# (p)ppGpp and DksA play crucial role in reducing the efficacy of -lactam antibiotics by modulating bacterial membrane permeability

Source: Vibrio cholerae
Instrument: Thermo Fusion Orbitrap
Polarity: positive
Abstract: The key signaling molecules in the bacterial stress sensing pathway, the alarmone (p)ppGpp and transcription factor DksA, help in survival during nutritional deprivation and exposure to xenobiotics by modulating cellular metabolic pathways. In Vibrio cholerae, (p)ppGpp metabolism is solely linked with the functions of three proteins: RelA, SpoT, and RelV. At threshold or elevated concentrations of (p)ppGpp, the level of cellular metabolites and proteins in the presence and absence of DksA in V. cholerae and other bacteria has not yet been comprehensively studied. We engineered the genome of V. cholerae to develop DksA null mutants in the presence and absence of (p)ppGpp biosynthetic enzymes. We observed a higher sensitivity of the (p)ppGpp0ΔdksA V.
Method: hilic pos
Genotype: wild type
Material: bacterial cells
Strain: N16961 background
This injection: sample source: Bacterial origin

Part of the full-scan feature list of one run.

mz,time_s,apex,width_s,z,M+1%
310.8473,8,7.2e3,41,-,-
511.1941,8,6.7e3,25,-,-
388.7315,11,6.6e3,18,-,-
706.3533,15,6.0e3,16,-,-
870.5199,17,7.4e3,30,-,-
360.7352,17,7.0e3,34,-,-
273.1673,17,5.7e3,25,-,-
722.5096,19,5.8e3,16,-,-
813.7196,20,7.2e3,28,-,-
524.5435,22,6.2e3,14,-,-
663.4350,22,5.9e3,9,-,-
933.3077,22,5.8e3,28,-,-
860.5335,24,6.1e3,12,-,-
553.5595,26,6.7e3,35,-,-
928.3523,26,5.7e3,27,-,-
248.1857,27,6.8e3,43,-,-
73.0762,27,6.7e3,27,-,-
111.0666,29,5.7e3,25,-,-
189.0524,33,6.9e3,27,-,-
912.3784,35,6.3e3,32,-,-
178.1227,36,7.3e3,27,-,-
226.1802,36,6.1e3,41,-,-
127.0867,36,5.9e3,23,-,-
240.8663,36,5.9e3,20,-,-
974.1308,38,6.7e3,14,-,-
994.0987,38,6.5e3,35,-,-
285.0944,38,5.8e3,12,-,-
218.1540,40,7.6e3,27,-,-
550.5038,40,6.5e3,14,-,-
867.4861,40,5.9e3,35,-,-
969.1746,42,7.0e3,12,-,-
444.4049,42,6.8e3,18,-,-
964.2194,42,5.7e3,12,-,-
106.0652,43,6.7e3,12,-,-
941.2929,43,6.5e3,20,-,-
144.1384,43,6.0e3,30,-,-
81.0700,45,6.2e3,20,-,-
95.0605,45,6.1e3,25,-,-
269.2112,47,6.0e3,46,-,-
217.1071,47,5.8e3,37,-,-
145.1336,49,6.8e3,14,-,-
563.2086,52,1.8e4,7,-,-
676.4914,54,5.9e4,5,1,54
488.3253,54,5.0e4,5,-,-
437.1971,54,3.6e4,5,-,-
357.2402,54,1.7e4,7,-,-
764.3495,54,7.0e3,16,-,-
732.5180,56,6.9e4,7,1,38
406.2338,56,6.2e4,7,-,-
380.3371,56,5.7e4,7,-,-
813.5036,56,4.6e4,7,-,-
769.4994,56,4.1e4,7,-,-
708.5173,56,3.4e4,7,-,-
548.3465,56,2.1e4,5,-,-
752.5441,58,8.5e4,7,-,-
750.5272,58,5.7e4,7,-,-
589.5189,58,4.3e4,7,-,-
777.5388,58,3.8e4,9,-,-
762.5277,58,3.7e4,9,-,-
754.5467,58,9.6e3,7,-,-
758.4446,59,6.9e4,7,-,-
733.4418,59,6.8e4,9,1,43
311.2581,59,5.9e4,7,-,-
693.4702,59,5.5e4,7,-,-
706.5022,59,5.0e4,9,-,-
708.4841,59,4.2e4,16,-,-
771.4792,59,3.3e4,7,-,-
313.2738,59,2.1e4,7,-,-
536.1655,61,5.5e4,5,1,34
701.4098,61,4.6e4,5,-,-
731.4266,61,3.9e4,7,1,33
430.2096,63,8.4e4,9,-,-
390.2394,65,8.2e4,9,-,-
662.4756,65,7.0e4,7,-,-
364.3417,65,6.5e4,10,-,-
690.5072,65,6.3e4,7,-,-
450.3075,65,4.4e4,11,-,-
98.4472,66,6.7e4,7,-,-
534.3059,68,8.1e4,7,-,-
531.2586,68,6.3e4,5,-,-
761.5824,68,4.9e4,7,-,-
292.2022,68,2.7e4,9,-,-
392.2288,68,2.7e4,18,-,-
118.0652,68,1.4e4,10,-,-
681.4948,70,8.6e4,7,2,63
729.2224,70,7.9e4,9,-,-
208.1444,70,1.8e4,11,-,-
211.1329,70,1.7e4,11,-,-
703.5075,72,8.3e4,7,2,80
495.3082,72,7.8e4,7,-,-
528.3295,72,7.7e4,5,-,-
429.1908,72,7.5e4,5,-,-
725.5208,72,7.2e4,7,2,73
533.2746,72,6.0e4,7,-,-
485.1572,72,5.9e4,7,-,-
645.4659,72,5.7e4,7,-,-
353.2224,72,4.1e4,11,-,-
770.0482,72,3.8e4,5,-,-
733.5198,72,3.7e4,14,-,-
332.2068,72,2.4e4,7,-,-
288.1805,72,2.0e4,9,-,-
121.1012,72,1.8e4,18,-,-
483.3065,73,7.4e4,7,-,-
123.0805,73,6.5e4,11,-,-
500.2982,73,6.0e4,7,-,-
314.7987,73,4.3e4,7,-,-
464.2281,73,4.3e4,7,-,-
730.3797,73,2.9e4,7,-,-
341.1362,73,2.8e4,7,-,-
777.5440,73,2.7e4,7,-,-
309.2276,73,2.2e4,7,-,-
101.0598,73,2.1e4,11,-,-
267.1591,73,1.9e4,9,-,-
115.0754,73,1.9e4,16,-,-
285.1697,73,1.8e4,7,-,-
448.2535,73,1.7e4,9,-,-
169.0859,73,1.7e4,7,-,-
181.1223,73,1.5e4,9,-,-
345.1311,75,8.3e4,7,-,-
213.8472,75,4.7e4,7,-,-
357.1310,75,4.7e4,7,-,-
329.1362,75,4.1e4,7,-,-
289.7771,75,3.2e4,7,-,-
289.1412,75,1.9e4,5,-,-
141.0911,75,1.4e4,7,-,-
206.0668,75,1.2e4,7,-,-
499.3378,77,8.5e4,7,-,-
748.5125,77,5.0e4,11,1,45
403.1728,77,4.7e4,7,-,-
774.5279,77,3.6e4,9,-,-
609.3991,77,2.7e4,7,-,-
371.1469,77,2.1e4,7,-,-
711.4715,77,1.9e4,7,-,-
720.5453,79,5.3e4,7,-,-
575.5035,79,1.6e4,7,-,-
300.2897,81,8.2e4,11,-,-
244.1907,81,7.9e4,7,-,-
758.4967,81,7.1e4,5,-,-
702.5065,81,6.1e4,7,-,-
712.4889,81,3.4e4,9,-,-
763.4924,81,2.9e4,7,-,-
746.4978,81,1.3e4,7,-,-
636.4604,82,8.7e4,7,-,-
346.2226,82,6.7e4,7,-,-
314.3419,82,5.9e4,7,-,-
700.4311,82,5.9e4,7,-,-
585.3745,82,5.4e4,7,-,-
226.1802,82,5.1e4,7,-,-
736.4323,82,3.8e4,7,-,-
318.1914,82,3.4e4,9,-,-
443.2726,82,2.5e4,7,-,-
505.1836,82,1.1e4,27,-,-
388.2541,84,8.6e4,7,-,-
606.3692,84,8.4e4,5,1,21
562.3431,84,8.3e4,5,2,47
344.2279,84,8.0e4,7,-,-
628.8843,84,7.8e4,5,-,-
436.2823,84,7.4e4,7,-,-
242.2842,84,7.2e4,5,-,-
604.5271,84,6.2e4,7,-,-
834.5490,84,6.2e4,7,-,-
540.3301,84,5.9e4,5,-,-
652.4117,84,5.7e4,7,-,-
648.3803,84,5.5e4,7,-,-
604.3537,84,4.7e4,7,-,-
848.5285,84,4.6e4,7,-,-
528.1890,84,4.5e4,7,-,-
716.4356,84,4.3e4,7,-,-
638.8470,84,4.1e4,5,-,-
518.3171,84,3.7e4,5,-,-
502.2906,84,3.5e4,7,-,-
616.8345,84,3.5e4,5,-,-
401.2623,84,3.4e4,7,-,-
496.3038,84,3.1e4,7,-,-
696.4373,84,3.1e4,7,-,-
190.0533,84,3.0e4,5,-,-
572.8079,84,2.9e4,7,-,-
372.2745,84,2.8e4,9,-,-
660.8607,84,2.6e4,7,-,-
682.8734,84,2.4e4,7,-,-
194.1176,84,2.3e4,34,-,-
767.4218,84,1.9e4,14,-,-
832.5332,84,1.6e4,7,-,-
764.4030,84,1.6e4,11,-,-
750.4451,84,1.4e4,20,-,-
249.9337,84,1.4e4,12,-,-
530.2046,86,8.5e4,7,-,-
230.2479,86,8.1e4,7,-,-
239.1489,86,6.5e4,16,-,-
556.2203,86,5.5e4,7,-,-
321.1310,86,4.1e4,11,-,-
594.8212,86,2.7e4,7,-,-
247.0747,86,2.6e4,11,-,-
387.3219,86,2.5e4,7,-,-
316.1755,86,2.4e4,23,-,-
181.0285,88,8.4e4,21,-,-
277.1048,88,6.1e4,14,-,-
340.2595,88,6.0e4,12,1,21
215.2230,88,4.1e4,16,-,-
256.1755,88,3.0e4,14,-,-
285.2286,88,2.8e4,11,-,-
158.0125,88,2.7e4,20,-,-
265.1313,88,2.5e4,11,-,-
79.9899,88,2.1e4,39,-,-
203.2231,88,2.1e4,11,-,-
97.0398,88,2.1e4,11,-,-
120.9663,88,2.0e4,36,-,-
220.9016,88,1.9e4,18,-,-
247.0939,88,1.8e4,30,-,-
378.2154,88,1.6e4,11,-,-
199.0012,88,1.3e4,19,-,-
200.0230,88,1.2e4,18,-,-
196.9524,88,1.2e4,9,-,-
227.1754,89,8.7e4,16,1,16
164.0931,89,6.9e4,12,-,-
453.3435,89,4.0e4,14,1,21
165.0509,89,3.4e4,20,-,-
313.2140,89,3.3e4,27,-,-
138.0914,89,2.1e4,14,-,-
94.9297,89,1.5e4,16,-,-
739.5316,89,8.9e3,32,-,-
133.0860,89,7.5e3,12,-,-
256.2635,89,6.9e3,53,-,-
286.8027,89,6.8e3,14,-,-
164.9351,91,6.4e4,18,-,-
245.1860,91,5.1e4,19,-,-
122.9246,91,4.7e4,25,-,-
484.5559,91,3.8e4,18,-,-
392.6520,91,2.5e4,19,-,-
566.4277,91,2.5e4,11,-,-
271.1307,91,2.4e4,35,-,-
414.6180,91,2.4e4,20,-,-
546.5090,91,2.1e4,14,-,-
378.6752,91,1.8e4,16,-,-
454.6051,91,1.6e4,16,-,-
176.8753,91,1.6e4,16,-,-
236.9154,91,1.4e4,28,-,-
526.5402,91,1.4e4,14,-,-
173.1285,91,1.4e4,18,-,-
528.5376,91,1.4e4,14,-,-
123.0713,91,1.2e4,9,-,-
380.6724,91,1.2e4,16,-,-
324.7115,91,1.1e4,16,-,-
184.1809,91,8.7e3,23,-,-
679.5114,91,8.5e3,7,-,-
602.4707,91,8.3e3,12,-,-
125.0710,91,6.7e3,28,-,-
98.0714,91,6.6e3,9,-,-
312.8003,91,6.1e3,9,-,-
234.9172,93,6.9e4,21,-,-
338.6881,93,6.9e4,19,-,-
334.6934,93,6.1e4,19,-,-
189.0524,93,5.7e4,16,-,-
412.6206,93,5.0e4,18,-,-
124.0524,93,4.1e4,14,-,-
246.7840,93,4.1e4,21,-,-
486.5532,93,3.9e4,18,-,-
218.9433,93,3.1e4,25,-,-
188.8252,93,3.0e4,19,-,-
544.5117,93,2.9e4,16,-,-
488.5506,93,2.6e4,18,-,-
299.1983,93,2.0e4,27,-,-
558.4884,93,1.9e4,16,-,-
452.6078,93,1.9e4,16,-,-
398.6440,93,1.8e4,16,-,-
466.5846,93,1.6e4,21,-,-
248.7814,93,1.6e4,18,-,-
634.4183,93,1.4e4,14,-,-
495.6010,93,1.4e4,14,-,-
511.5749,93,1.4e4,14,-,-
159.1129,93,1.3e4,25,-,-
616.4470,93,1.3e4,14,-,-
119.0605,93,1.3e4,12,-,-
266.7531,93,1.2e4,16,-,-
456.6025,93,1.2e4,16,-,-
490.5480,93,1.2e4,12,-,-
692.3770,93,1.2e4,12,-,-
184.1445,93,1.1e4,27,-,-
172.8514,93,1.0e4,16,-,-
166.9332,93,9.8e3,12,-,-
416.6156,93,9.7e3,14,-,-
148.9612,93,9.1e3,14,-,-
585.5074,93,8.8e3,12,-,-
302.7456,93,8.7e3,16,-,-
238.8677,93,8.6e3,11,-,-
376.6781,93,8.6e3,14,-,-
450.6107,93,8.5e3,16,-,-
423.6656,93,8.5e3,12,-,-
173.0785,93,8.4e3,12,-,-
929.3133,93,7.1e3,14,-,-
388.7308,93,6.9e3,14,-,-
611.1848,93,6.8e3,14,-,-
283.2246,93,5.8e3,21,-,-
114.8939,95,8.4e4,21,-,-
296.1354,95,7.4e4,21,1,17
320.7167,95,5.4e4,19,-,-
394.6493,95,4.9e4,18,-,-
244.7869,95,4.5e4,19,-,-
470.5792,95,4.4e4,16,-,-
186.8283,95,4.4e4,21,-,-
396.6466,95,4.3e4,16,-,-
322.7140,95,3.8e4,19,-,-
116.8910,95,3.2e4,23,-,-
151.0965,95,3.1e4,18,-,-
213.8473,95,2.6e4,16,-,-
472.5765,95,2.4e4,16,-,-
363.7097,95,2.4e4,16,-,-
560.4857,95,2.2e4,18,-,-
542.5144,95,2.2e4,16,-,-
482.5587,95,1.8e4,16,-,-
347.7357,95,1.6e4,14,-,-
345.7385,95,1.4e4,14,-,-
497.5981,95,1.3e4,14,-,-
98.9190,95,1.2e4,25,-,-
789.4677,95,1.1e4,14,-,-
271.8059,95,1.1e4,14,-,-
134.0813,95,1.1e4,11,-,-
168.1231,95,1.0e4,12,-,-
710.3484,95,9.9e3,11,-,-
604.4676,95,9.1e3,14,-,-
540.5172,95,9.0e3,11,-,-
107.0704,95,7.9e3,55,-,-
708.3510,95,7.8e3,11,-,-
678.3999,95,7.8e3,7,-,-
419.6710,95,7.4e3,11,-,-
190.8233,95,7.4e3,18,-,-
564.4805,95,7.2e3,14,-,-
96.0445,95,7.0e3,9,-,-
264.7554,97,4.9e4,19,-,-
139.9148,97,4.2e4,18,-,-
231.0994,97,3.6e4,37,-,-
340.6855,97,2.5e4,18,-,-
361.7124,97,2.0e4,16,-,-
618.4442,97,1.7e4,14,-,-
439.6397,97,1.3e4,12,-,-
273.8031,97,1.2e4,14,-,-
694.3741,97,1.0e4,12,-,-
684.2032,97,1.0e4,37,-,-
123.0383,97,1.0e4,9,-,-
108.0557,97,1.0e4,18,-,-
359.9835,97,8.3e3,28,-,-
337.3144,97,7.9e3,28,-,-
71.0857,97,7.7e3,21,-,-
638.4132,97,7.4e3,11,-,-
314.7984,97,7.1e3,11,-,-
354.2258,97,6.4e3,14,-,-
493.6037,97,6.4e3,12,-,-
645.4633,97,6.0e3,11,-,-
405.6944,97,5.9e3,11,-,-
111.0918,97,5.8e3,23,-,-
410.6233,98,5.2e4,18,-,-
468.5818,98,4.1e4,18,-,-
287.7798,98,3.5e4,18,-,-
408.6261,98,3.0e4,19,-,-
289.7771,98,2.9e4,16,-,-
297.0583,98,2.2e4,28,-,-
437.6424,98,2.0e4,14,-,-
562.4832,98,1.8e4,14,-,-
446.2385,98,1.7e4,46,-,-
620.4416,98,1.5e4,14,-,-
365.7072,98,1.4e4,16,-,-
435.6451,98,1.2e4,12,-,-
202.1073,98,1.2e4,14,-,-
571.5307,98,1.1e4,12,-,-
330.2388,98,1.1e4,21,-,-
215.8446,98,1.0e4,14,-,-
764.5434,98,1.0e4,34,-,-
513.5722,98,9.5e3,12,-,-
548.5064,98,9.2e3,12,-,-
534.2911,98,9.2e3,30,-,-
349.7331,98,8.9e3,11,-,-
268.8315,98,8.0e3,12,-,-
316.2232,98,7.8e3,19,-,-
314.2175,98,7.7e3,14,-,-
927.3161,98,7.5e3,12,-,-
758.2218,98,7.2e3,35,-,-
906.3865,98,7.1e3,14,-,-
276.2534,98,6.9e3,43,-,-
481.6246,98,6.6e3,7,-,-
647.4609,98,6.6e3,9,-,-
390.2390,98,6.2e3,12,-,-
84.0445,98,6.1e3,16,-,-
358.3680,100,8.5e4,11,-,-
421.6683,100,1.5e4,16,-,-
374.3630,100,1.4e4,7,-,-
291.7748,100,1.1e4,14,-,-
474.5741,100,1.1e4,14,-,-
269.0995,100,1.1e4,30,-,-
721.5064,100,1.0e4,18,-,-
632.4211,100,9.3e3,14,-,-
255.2431,100,8.1e3,39,-,-
368.2416,100,6.9e3,34,-,-
141.9129,100,6.6e3,9,-,-
153.1274,100,6.4e3,39,-,-
509.5776,100,6.1e3,12,-,-
131.1180,100,5.7e3,30,-,-
318.7196,102,3.9e4,21,-,-
170.8544,102,1.3e4,21,-,-
880.5021,102,1.2e4,12,-,-
127.1231,102,1.1e4,32,-,-
